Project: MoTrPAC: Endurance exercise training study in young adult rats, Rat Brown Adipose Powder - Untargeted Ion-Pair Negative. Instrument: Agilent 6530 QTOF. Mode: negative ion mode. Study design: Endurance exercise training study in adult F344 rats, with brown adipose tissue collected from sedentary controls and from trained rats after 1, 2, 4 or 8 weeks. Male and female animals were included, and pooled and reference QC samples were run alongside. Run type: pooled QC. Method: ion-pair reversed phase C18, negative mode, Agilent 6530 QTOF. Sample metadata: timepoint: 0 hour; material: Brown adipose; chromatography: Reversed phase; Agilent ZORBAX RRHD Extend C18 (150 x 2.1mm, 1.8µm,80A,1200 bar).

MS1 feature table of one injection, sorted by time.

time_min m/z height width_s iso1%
5.37 580.985 2.2e3 42 -
5.37 296.900 1.9e3 48 -
5.37 387.026 1.9e3 49 -
5.37 502.938 1.9e3 23 -
5.37 483.890 1.8e3 28 -
5.39 529.925 6.2e3 59 -
5.39 422.997 4.0e3 51 -
5.39 416.980 3.8e3 55 -
5.39 390.964 2.5e3 48 -
5.39 593.952 2.3e3 49 -
5.39 471.937 2.3e3 86 -
5.41 373.991 2.6e3 85 -
5.41 463.014 2.3e3 29 -
5.41 227.922 2.0e3 33 -
5.41 518.952 2.0e3 43 -
5.41 307.931 1.8e3 63 -
5.42 347.946 5.3e3 91 -
5.42 457.001 3.5e3 8 -
5.42 413.983 2.8e3 84 -
5.42 534.921 2.2e3 12 -
5.42 415.063 2.1e3 4 -
5.44 189.957 5.6e3 66 -
5.44 455.994 3.4e3 52 -
5.44 334.977 3.1e3 38 -
5.44 497.982 2.5e3 59 -
5.44 484.905 2.4e3 39 -
5.44 532.924 2.0e3 9 -
5.44 540.973 1.9e3 16 -
5.46 448.920 2.0e3 27 -
5.46 571.913 1.8e3 37 -
5.47 375.020 4.2e3 8 -
5.47 293.047 2.4e3 6 -
5.49 250.974 3.7e3 7 -
5.49 247.964 3.6e3 5 -
5.49 331.981 2.8e3 55 -
5.49 332.975 2.1e3 9 -
5.49 350.943 1.9e3 13 -
5.51 135.030 7.8e3 7 -
5.51 293.018 3.8e3 10 -
5.51 414.978 2.5e3 6 -
